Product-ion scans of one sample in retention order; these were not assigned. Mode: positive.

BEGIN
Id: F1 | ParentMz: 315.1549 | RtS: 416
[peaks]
105.0356/28
129.0567/6
149.0598/100
150.0594/15
151.0692/5
189.0486/6
195.0187/6
215.0227/5
272.2671/6
284.2354/5
312.2520/8
313.3209/6
END

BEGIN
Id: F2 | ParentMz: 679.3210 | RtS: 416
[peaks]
163.0811/3
283.2657/3
337.1048/57
337.1608/4
338.1080/20
339.1136/4
365.1364/100
366.1397/38
367.1413/7
460.8516/3
465.0996/4
677.4821/14
END

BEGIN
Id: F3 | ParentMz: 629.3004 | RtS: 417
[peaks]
105.0385/55
161.1352/57
190.1683/52
221.2152/50
255.2320/55
256.2359/50
261.1073/48
267.0045/50
279.1434/50
311.2971/50
445.1530/50
467.0654/55
524.8303/100
601.4102/57
END

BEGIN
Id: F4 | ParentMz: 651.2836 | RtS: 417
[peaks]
207.1431/3
233.1772/3
247.0423/3
251.1182/3
337.1040/100
338.1063/21
339.1093/4
365.1356/11
366.1318/5
409.3100/5
618.3589/3
647.4274/10
648.4329/4
END

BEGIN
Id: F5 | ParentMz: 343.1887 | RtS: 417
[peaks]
105.0339/83
106.0332/16
107.9684/7
163.0756/100
163.1040/6
164.0789/29
215.0985/7
229.0305/6
263.2396/6
293.0308/6
325.1711/7
327.2142/6
339.1973/6
340.2893/6
END

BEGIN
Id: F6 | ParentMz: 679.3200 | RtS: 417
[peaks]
337.1040/63
338.1065/13
339.1179/3
365.1355/100
366.1374/27
367.1428/6
677.4733/6
END

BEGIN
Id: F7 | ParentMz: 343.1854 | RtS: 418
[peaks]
105.0331/47
106.0361/4
123.0503/5
149.1339/4
163.0762/100
164.0816/24
203.0514/4
224.1075/6
261.0633/5
305.2891/4
341.2176/5
341.2630/6
END

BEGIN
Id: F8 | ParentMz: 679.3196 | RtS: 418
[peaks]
337.1057/53
338.1087/12
365.1359/100
366.1407/24
END

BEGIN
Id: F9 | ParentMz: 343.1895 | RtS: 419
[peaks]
78.0457/5
105.0332/40
106.0365/8
155.1046/5
163.0758/100
163.1089/5
164.0816/13
184.1033/6
193.0164/5
203.1818/5
282.9931/5
309.2168/5
309.2627/5
334.2282/8
END

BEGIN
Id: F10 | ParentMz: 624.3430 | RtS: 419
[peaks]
105.0348/24
137.0619/8
163.0750/100
164.0793/23
206.9971/8
221.1189/32
316.1637/8
335.2431/9
369.1367/10
370.1290/8
427.2143/8
445.2829/8
561.6976/8
622.0324/8
END

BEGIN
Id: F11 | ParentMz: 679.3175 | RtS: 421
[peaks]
337.1049/57
338.1069/11
365.1362/100
366.1374/22
367.1437/4
END

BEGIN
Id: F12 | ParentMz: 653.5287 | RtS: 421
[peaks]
133.0869/6
177.1127/4
337.1038/100
338.1059/36
339.1082/3
365.1291/7
END

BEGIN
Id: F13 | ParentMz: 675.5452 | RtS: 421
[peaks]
163.0725/4
337.1060/46
337.1570/5
338.1046/4
343.1610/4
365.1362/100
366.1397/12
END

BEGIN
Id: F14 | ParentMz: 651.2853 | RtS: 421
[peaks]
107.0922/4
133.0877/8
177.1076/3
211.1453/4
292.8503/4
337.1046/100
337.1618/4
338.1064/24
339.1111/6
365.1408/10
457.9537/3
636.4354/4
644.9520/7
645.9681/7
END

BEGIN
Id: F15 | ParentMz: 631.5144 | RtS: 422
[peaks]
133.0876/16
261.1101/45
262.1205/10
337.1018/14
338.1057/7
385.1674/7
409.1273/26
410.1318/12
507.1999/9
508.1905/8
622.9335/17
623.4265/10
623.9529/8
629.2360/100
END

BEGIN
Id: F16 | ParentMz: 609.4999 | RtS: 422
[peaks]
133.0859/100
159.1017/71
163.0740/82
175.1102/51
177.1115/62
221.1367/75
267.1506/57
368.1533/54
369.2337/44
596.7383/46
600.9249/48
601.4474/48
602.4343/48
603.3959/62
END

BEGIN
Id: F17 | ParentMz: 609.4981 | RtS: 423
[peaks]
102.0685/15
124.0788/24
133.0864/37
163.0753/100
188.0984/15
336.8650/16
341.3315/15
393.8046/15
478.7776/16
531.3772/21
592.9415/16
600.9249/67
601.4307/45
603.9059/31
END

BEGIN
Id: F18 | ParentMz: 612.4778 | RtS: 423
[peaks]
153.1301/16
221.1360/15
337.1040/15
395.3675/18
437.8256/13
531.3915/13
564.7457/14
570.3347/14
600.9243/31
601.4234/15
603.3938/16
609.4370/69
609.9356/100
610.4381/69
END

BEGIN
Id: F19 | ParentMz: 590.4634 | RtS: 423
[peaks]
133.0878/12
337.1034/20
372.2349/10
377.2116/13
480.8332/10
578.9130/9
579.4186/24
579.9103/13
581.3856/17
581.8924/13
587.4263/89
587.9243/100
588.4247/52
588.9302/21
END

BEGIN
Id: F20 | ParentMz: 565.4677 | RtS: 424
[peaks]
97.1009/25
102.0665/48
133.0835/100
177.1119/38
264.1951/25
333.1859/29
337.1058/36
377.2087/25
459.2309/25
510.0013/25
556.9003/69
557.4012/41
557.9691/25
559.3718/60
END

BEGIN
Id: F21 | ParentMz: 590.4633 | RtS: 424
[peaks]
127.1462/10
134.0919/17
177.1179/12
265.1655/12
365.1244/15
374.2552/10
503.9758/10
578.9083/14
579.4117/14
580.4138/10
581.3874/28
587.4249/66
587.9236/100
588.4297/26
END

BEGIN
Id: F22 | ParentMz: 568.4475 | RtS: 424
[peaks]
102.0685/15
133.0868/14
146.0911/11
177.1107/11
243.1559/10
556.8945/17
557.3956/19
557.8947/13
559.3738/36
560.3790/13
565.4099/95
565.9106/100
566.4125/28
566.9113/12
END

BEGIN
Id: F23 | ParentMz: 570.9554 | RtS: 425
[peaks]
177.1113/18
261.1050/12
337.1014/10
365.1421/8
377.2184/12
468.3250/7
559.3738/10
559.8777/19
567.8867/72
568.3874/100
568.8913/28
569.3124/12
569.3475/7
569.3930/17
END

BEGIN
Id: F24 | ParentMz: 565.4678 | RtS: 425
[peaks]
133.0873/49
177.1077/26
229.7832/15
325.1881/18
337.0956/17
365.1335/17
458.8068/21
459.2948/22
556.8968/100
557.3474/15
557.3996/76
557.8993/28
559.3739/23
559.8770/23
END

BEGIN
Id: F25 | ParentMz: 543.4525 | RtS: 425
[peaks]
133.0849/36
146.0976/12
177.1112/25
295.6947/11
314.7441/11
330.2311/11
338.2311/11
534.8842/100
535.3824/91
535.8890/18
536.3930/18
537.3580/47
537.8641/22
538.3532/12
END

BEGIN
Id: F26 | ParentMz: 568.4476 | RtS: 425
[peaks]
177.1140/21
225.1071/16
307.2551/23
365.1374/19
549.3845/17
556.8905/30
557.3940/46
557.9063/34
559.3884/36
559.8829/23
565.4097/100
565.9141/70
566.4056/41
566.9249/26
END

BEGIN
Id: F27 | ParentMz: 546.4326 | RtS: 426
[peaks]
133.0848/21
333.1841/11
337.1041/21
377.2125/19
534.8791/41
535.3846/33
535.8823/24
537.3616/27
537.8685/26
538.3632/16
543.3965/100
543.8975/89
544.3978/51
544.9064/17
END

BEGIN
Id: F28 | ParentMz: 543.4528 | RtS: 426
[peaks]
133.0866/15
144.0782/20
177.1097/17
333.1943/11
337.1054/12
421.2617/10
428.7720/10
513.3853/9
534.8821/100
535.3844/31
535.8896/26
537.3656/23
537.8594/15
538.3656/16
END

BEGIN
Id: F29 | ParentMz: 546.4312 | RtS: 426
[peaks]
133.0846/15
334.1883/12
337.1054/48
374.7786/12
436.7796/18
534.8878/40
535.3856/34
535.8871/23
537.3697/23
537.8674/24
543.3963/100
543.8992/83
544.4043/21
544.9052/27
END

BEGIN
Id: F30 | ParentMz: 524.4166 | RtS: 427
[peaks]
265.1714/18
298.1580/12
414.7573/15
417.2430/12
428.2608/11
512.8684/47
513.3741/38
513.8737/33
515.3475/69
515.8525/24
516.3513/12
521.3845/80
521.8865/100
522.3845/45
END

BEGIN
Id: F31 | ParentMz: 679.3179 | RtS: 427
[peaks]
337.1062/48
338.1099/11
339.1167/5
365.0493/3
365.1363/100
366.1385/26
367.1482/5
567.5084/3
677.4841/4
END

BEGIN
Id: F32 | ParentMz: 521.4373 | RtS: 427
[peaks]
124.0757/7
133.0845/19
221.1402/11
333.1878/8
414.7551/15
493.0690/8
512.8706/100
513.3727/68
513.8708/30
514.3741/20
514.8740/9
515.3489/48
515.8432/23
516.3641/17
END

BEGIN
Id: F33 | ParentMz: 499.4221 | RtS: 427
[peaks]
133.0875/13
241.2570/10
254.1405/9
285.2878/10
295.6930/10
333.1897/12
392.7421/10
490.8581/100
491.3577/92
491.8599/31
492.3591/11
493.3347/34
493.8375/25
494.3402/12
END

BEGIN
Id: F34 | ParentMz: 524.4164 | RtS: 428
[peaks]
133.0831/18
177.1120/13
333.1860/20
365.1458/13
366.1418/12
512.8704/41
513.3750/46
513.8808/25
515.3520/16
515.8497/16
521.3821/100
521.8831/73
522.3856/37
522.8961/18
END

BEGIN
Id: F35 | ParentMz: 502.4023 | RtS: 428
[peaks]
133.0853/15
265.1642/15
395.2234/17
490.8578/53
491.3593/61
491.8615/20
492.3569/14
493.3369/46
493.8374/27
494.3391/19
499.3712/100
499.8742/72
500.3770/12
500.8755/21
END

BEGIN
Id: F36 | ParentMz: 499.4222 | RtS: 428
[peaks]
133.0846/20
169.1202/10
177.1088/14
221.1400/11
265.1613/11
295.6974/10
329.3101/13
392.7558/12
490.8589/100
491.3591/77
491.7465/10
491.8621/50
493.3376/46
493.8360/28
END

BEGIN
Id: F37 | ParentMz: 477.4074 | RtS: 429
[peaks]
133.0842/6
254.1486/5
289.1609/5
298.1653/4
333.1885/4
370.7307/5
421.2576/4
468.8454/100
469.3457/31
469.8465/8
470.3469/7
471.3243/34
471.8257/10
472.3292/6
END

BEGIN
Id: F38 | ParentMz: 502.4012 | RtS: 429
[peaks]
177.1128/28
221.1369/20
317.7068/14
384.2365/12
419.2116/15
482.8625/13
490.8594/81
491.3583/84
491.8641/29
493.3372/100
493.8373/38
499.3690/60
499.8736/51
500.3776/30
END

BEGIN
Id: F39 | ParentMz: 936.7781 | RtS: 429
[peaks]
98.0691/45
117.0947/45
133.0833/43
195.1214/49
209.0502/45
329.3079/53
374.6862/49
717.7451/43
820.0878/43
850.3731/43
902.2001/47
911.9364/47
919.6589/100
920.6469/55
END

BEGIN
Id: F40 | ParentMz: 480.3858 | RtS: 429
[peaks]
133.0857/25
177.1109/19
221.1398/16
373.2098/27
373.7183/15
468.8448/67
469.3440/60
469.8475/35
471.3226/100
471.8232/45
472.3236/27
477.3589/62
477.8594/34
478.3577/21
END

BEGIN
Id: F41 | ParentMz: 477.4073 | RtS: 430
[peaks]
127.1440/7
133.0851/6
210.1152/7
221.1405/6
232.1296/7
362.2179/11
373.2099/5
457.2932/5
468.8438/100
469.3475/67
469.8427/14
471.3223/42
471.8229/17
472.3246/11
END

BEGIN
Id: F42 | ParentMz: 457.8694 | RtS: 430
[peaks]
133.0859/11
197.2276/7
199.1221/12
348.7279/11
351.2049/15
446.8342/44
447.3337/36
447.8343/13
449.3095/100
449.8118/52
450.3094/9
455.3461/17
455.8473/13
456.3565/10
END

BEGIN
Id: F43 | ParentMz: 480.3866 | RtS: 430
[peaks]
141.1125/18
221.1344/16
232.1279/15
285.2808/10
362.7236/14
373.2160/18
468.8382/58
469.3444/47
471.3185/100
471.8265/32
472.3344/16
477.3554/20
477.8600/12
478.3613/21
END

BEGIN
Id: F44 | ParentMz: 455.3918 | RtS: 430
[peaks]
133.0870/18
141.1103/14
177.1127/11
254.1378/11
295.6872/10
340.2070/12
351.1984/13
393.2068/10
438.8227/11
446.8312/100
447.3321/50
447.8335/16
449.3093/85
449.8125/38
END

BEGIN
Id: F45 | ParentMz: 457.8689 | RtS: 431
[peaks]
133.0874/12
199.1215/19
251.0805/12
285.2822/27
340.2081/26
351.1957/18
437.2312/17
446.8311/69
447.3353/62
447.8347/19
449.3102/100
449.8130/43
455.1967/12
455.3465/15
END

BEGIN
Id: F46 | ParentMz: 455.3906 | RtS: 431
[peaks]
112.0871/16
141.1137/11
177.1122/16
221.1413/15
340.2050/12
351.2003/16
416.0671/12
438.3182/12
446.8331/100
447.3310/39
447.8306/32
449.3103/80
449.8143/37
450.3131/15
END

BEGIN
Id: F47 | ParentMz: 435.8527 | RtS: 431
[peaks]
133.0855/20
221.1365/17
254.1421/9
318.1924/14
329.1845/18
329.6861/10
340.2107/10
424.8161/28
425.3188/9
426.3220/10
427.2948/100
427.7985/46
428.3024/17
433.3294/15
END

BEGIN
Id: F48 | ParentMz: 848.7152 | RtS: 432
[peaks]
111.1146/16
117.0881/31
133.0866/74
177.1130/46
219.1294/16
221.1342/20
241.2456/15
285.2754/27
439.2705/15
612.4650/16
807.9982/30
831.6006/100
832.6121/54
834.6176/18
END

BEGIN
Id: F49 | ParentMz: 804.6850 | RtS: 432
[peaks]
117.0941/14
133.0866/32
161.1133/35
177.1093/25
221.1420/24
285.2730/32
353.2234/28
366.1408/18
422.2704/18
655.5106/19
787.5765/100
788.5763/30
789.5854/25
801.5269/18
END

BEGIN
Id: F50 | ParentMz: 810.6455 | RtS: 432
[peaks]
127.0768/32
132.0690/27
159.0315/27
248.0714/28
265.0806/27
354.2153/27
365.1357/38
375.2022/27
495.8589/28
613.4396/29
693.3168/27
806.6051/100
807.6094/62
808.6321/55
END

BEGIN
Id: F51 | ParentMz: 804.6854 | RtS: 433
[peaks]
117.0902/15
133.0863/47
175.0947/19
177.1136/27
265.1603/17
276.1618/12
285.2774/19
309.1903/20
329.3051/16
330.3144/16
567.4374/12
787.5752/100
788.5803/28
789.5759/15
END

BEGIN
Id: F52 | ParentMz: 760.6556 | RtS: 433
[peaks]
89.0638/11
105.0324/11
131.0701/19
133.0851/36
161.1207/11
177.1108/28
265.1632/14
285.2778/15
337.1059/12
392.1769/11
465.7214/11
743.5513/100
744.5558/50
745.5571/18
END

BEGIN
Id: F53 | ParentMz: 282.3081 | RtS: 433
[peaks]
93.0687/33
97.1024/59
109.1008/30
111.1156/52
121.0985/51
128.1084/32
137.1313/42
139.1477/29
149.1334/29
163.1471/73
170.1559/30
212.2012/28
247.2419/100
265.2539/63
END

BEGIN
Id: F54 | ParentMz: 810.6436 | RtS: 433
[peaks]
120.0954/63
125.0988/61
179.1172/63
183.1039/55
307.2621/71
337.1042/100
367.3832/68
373.3059/63
441.2687/63
441.3146/58
771.3905/63
802.8654/58
806.6124/66
807.6104/84
END

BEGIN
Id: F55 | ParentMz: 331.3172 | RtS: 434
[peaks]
105.0330/28
109.0661/9
137.1318/8
149.0592/100
150.0600/25
151.1511/8
177.1245/8
192.9115/7
205.1334/7
233.8668/8
247.8741/7
249.1529/8
273.1272/8
325.2068/8
END

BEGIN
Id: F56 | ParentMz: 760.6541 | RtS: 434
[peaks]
133.0851/30
175.0956/11
177.1115/17
221.1356/23
222.1410/14
265.1616/20
285.2768/21
329.2995/21
441.2685/9
449.3030/15
529.3257/11
743.5486/100
744.5579/51
745.5571/17
END

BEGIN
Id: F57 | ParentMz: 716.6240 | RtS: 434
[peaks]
133.0849/30
177.1121/9
221.1378/22
265.1642/14
283.1804/11
285.2855/15
329.3069/21
353.2170/9
365.1359/11
441.2677/13
503.3098/15
699.5226/100
700.5301/41
701.5315/12
END

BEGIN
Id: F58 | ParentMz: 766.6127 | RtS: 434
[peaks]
146.0928/45
199.1466/50
233.0526/45
295.8554/61
312.9830/50
457.3029/45
719.2000/50
743.4531/50
745.5525/50
749.6677/50
762.5816/93
763.6081/100
764.3729/50
764.7563/52
END

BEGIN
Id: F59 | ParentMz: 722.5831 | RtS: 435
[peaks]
252.1620/27
283.2640/23
346.0901/28
368.0808/23
381.1086/43
385.3051/25
505.3112/31
688.0131/27
701.5150/48
702.5450/33
718.5606/72
719.5638/100
720.0747/25
720.5596/27
END

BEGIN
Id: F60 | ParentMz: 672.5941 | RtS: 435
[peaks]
133.0869/20
163.0740/17
177.1098/16
221.1383/14
241.2615/14
265.1644/13
285.2748/12
309.1900/22
315.6938/11
343.1486/13
353.2185/13
460.2841/13
655.4966/100
656.4979/42
END

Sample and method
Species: Homo sapiens
Acquired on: maXis
Material: skin swab
Study: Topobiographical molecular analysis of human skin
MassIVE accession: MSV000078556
